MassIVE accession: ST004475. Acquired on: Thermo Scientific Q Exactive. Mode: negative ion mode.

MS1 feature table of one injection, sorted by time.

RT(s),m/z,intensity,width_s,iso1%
64,161.936,2.2e5,6,-
64,142.925,1.5e5,6,-
64,204.942,6.4e4,5,-
64,134.895,6.1e4,4,-
64,100.926,4.5e4,4,-
65,158.941,8.1e4,6,-
66,143.916,2.2e5,5,-
66,162.934,4.8e4,5,-
66,626.271,9.0e4,6,-
67,672.150,2.4e5,5,42
67,746.168,1.3e5,6,42
67,433.140,1.1e5,6,-
67,118.927,6.4e4,7,-
68,117.929,2.6e5,17,-
68,598.130,2.5e5,3,40
68,484.305,2.0e5,5,-
68,524.111,1.9e5,3,-
68,114.934,1.4e5,16,-
68,450.093,8.7e4,2,-
69,343.170,3.5e5,7,-
69,607.095,2.9e5,5,-
69,420.297,2.3e5,6,-
69,436.273,2.3e5,7,-
69,205.160,1.8e5,8,-
69,534.302,9.7e4,4,-
69,621.110,9.6e4,3,-
69,456.274,8.1e4,3,-
69,455.191,2.7e5,5,-
69,671.107,2.0e5,5,-
69,507.085,1.4e5,5,-
69,317.072,9.7e4,5,-
69,93.973,8.0e4,2,-
70,461.348,3.6e5,5,32
70,403.307,3.5e5,6,-
70,150.009,2.9e5,6,-
70,293.179,2.3e5,5,-
70,265.075,2.2e5,9,-
70,151.006,2.1e5,5,-
70,694.568,2.0e5,7,-
70,543.082,1.8e5,5,-
70,167.020,1.7e5,6,-
70,309.174,1.7e5,3,-
70,655.421,1.6e5,6,60
70,479.070,1.5e5,5,-
70,451.307,1.4e5,5,-
70,395.275,1.4e5,6,-
70,581.049,1.2e5,5,-
70,445.084,1.1e5,4,-
70,685.543,1.0e5,4,-
70,91.957,9.7e4,3,-
70,457.226,9.6e4,5,-
70,426.291,9.6e4,3,-
70,352.213,9.0e4,6,-
70,463.095,8.8e4,2,-
70,602.089,8.5e4,3,-
70,505.051,8.1e4,4,-
70,168.037,6.7e4,3,-
70,250.145,3.4e5,7,-
70,427.287,3.3e5,6,21
70,415.306,3.2e5,6,31
70,389.077,2.0e5,6,-
70,390.046,2.0e5,4,-
70,672.137,1.9e5,3,-
70,431.032,1.8e5,6,-
70,413.291,1.7e5,5,-
70,413.272,1.6e5,8,-
70,653.301,1.3e5,3,-
70,493.085,1.3e5,2,-
70,864.575,1.3e5,3,-
70,226.025,1.2e5,6,-
70,461.312,1.2e5,3,-
70,92.022,1.2e5,5,-
70,449.043,1.2e5,4,-
70,417.596,1.1e5,5,-
70,243.053,9.4e4,5,-
70,362.191,9.0e4,3,-
70,669.163,8.4e4,4,-
70,656.143,8.4e4,4,-
71,74.991,2.5e5,6,-
71,507.030,2.0e5,6,47
71,639.501,1.3e5,3,-
71,417.050,1.1e5,6,-
71,376.271,8.9e4,3,-
71,412.343,8.7e4,3,-
71,394.281,8.4e4,5,-
71,433.012,3.1e5,5,-
71,305.049,2.8e5,5,-
71,375.025,2.7e5,5,-
71,315.058,2.7e5,5,-
71,415.288,2.3e5,6,-
71,405.286,2.2e5,4,-
71,357.014,2.1e5,6,-
71,466.302,2.1e5,3,-
71,443.247,1.7e5,5,-
71,279.163,1.6e5,5,-
71,395.244,1.4e5,6,-
71,339.327,1.4e5,4,-
71,243.070,1.3e5,3,-
71,432.221,1.2e5,3,-
71,436.291,1.1e5,3,-
71,404.309,1.1e5,4,-
71,467.243,1.1e5,5,-
71,379.197,9.2e4,6,-
71,410.222,8.7e4,3,-
71,300.030,8.3e4,5,-
71,670.541,8.2e4,3,-
72,121.031,2.8e5,7,-
72,249.150,1.8e5,7,-
72,816.575,1.6e5,2,-
72,227.004,8.0e4,6,-
72,419.229,8.0e4,5,-
72,372.276,6.5e4,4,-
72,641.573,3.2e5,2,-
72,321.174,2.5e5,5,-
72,223.134,2.3e5,13,-
72,221.155,2.3e5,9,-
72,309.280,1.8e5,2,-
72,238.942,1.6e5,5,-
72,273.127,1.6e5,2,-
72,321.044,1.6e5,10,-
72,237.150,1.4e5,5,-
72,294.982,1.4e5,3,-
72,359.165,1.1e5,6,-
72,282.995,9.5e4,5,-
72,226.007,9.5e4,6,-
73,301.006,2.8e5,4,-
73,343.285,1.9e5,2,-
73,377.004,1.9e5,3,-
73,358.994,1.7e5,5,-
73,313.119,1.5e5,5,-
73,236.096,1.2e5,7,-
73,95.050,8.8e4,7,-
74,253.217,3.5e5,3,-
74,273.186,3.4e5,2,-
74,241.039,2.9e5,10,-
74,315.254,2.6e5,3,-
74,241.217,2.0e5,3,-
74,339.290,1.7e5,4,-
74,305.161,1.5e5,13,-
74,180.034,1.3e5,10,-
74,325.275,1.3e5,2,-
74,363.202,1.2e5,11,-
74,375.202,1.2e5,11,-
74,313.275,1.0e5,3,-
74,179.038,3.4e5,9,-
74,299.202,3.2e5,5,-
74,313.238,3.0e5,4,-
74,578.346,2.8e5,3,-
74,331.176,2.3e5,7,-
74,272.169,2.3e5,2,-
74,300.200,2.1e5,2,-
74,285.207,1.8e5,5,-
74,361.182,1.6e5,7,-
74,391.198,1.6e5,6,-
74,191.181,1.6e5,3,-
74,327.254,1.5e5,4,-
74,227.129,1.4e5,14,-
74,241.145,1.4e5,7,-
74,307.140,1.3e5,4,-
74,357.192,1.3e5,7,-
74,256.996,1.2e5,8,-
74,295.228,1.2e5,3,-
74,236.106,1.2e5,9,-
74,155.108,1.2e5,8,-
74,329.161,1.1e5,11,-
74,285.134,1.1e5,12,-
74,389.218,9.7e4,5,-
74,405.213,9.5e4,6,-
74,271.192,9.1e4,3,-
74,196.011,9.1e4,9,-
74,225.113,8.7e4,11,-
74,369.301,8.5e4,3,-
75,138.988,3.5e5,10,-
75,317.160,3.2e5,8,-
75,275.114,2.5e5,8,-
75,229.108,2.1e5,8,-
75,315.145,2.0e5,7,-
75,309.171,2.0e5,5,-
75,253.145,2.0e5,9,-
75,239.129,2.0e5,6,-
75,349.187,1.9e5,9,-
75,127.077,1.9e5,10,-
75,347.171,1.8e5,9,-
75,311.223,1.6e5,3,-
75,247.119,1.6e5,10,-
75,261.134,1.6e5,10,-
75,276.127,1.4e5,4,-
75,229.144,1.4e5,7,-
75,257.176,1.3e5,5,-
75,161.936,1.2e5,7,-
75,351.166,1.1e5,12,-
75,345.192,9.6e4,3,-
75,187.134,9.0e4,9,-
75,241.181,8.2e4,8,-
75,269.139,3.2e5,9,-
75,314.975,2.8e5,14,-
75,333.156,2.7e5,7,-
75,335.171,2.3e5,9,-
75,257.139,2.2e5,8,-
75,303.145,2.1e5,8,-
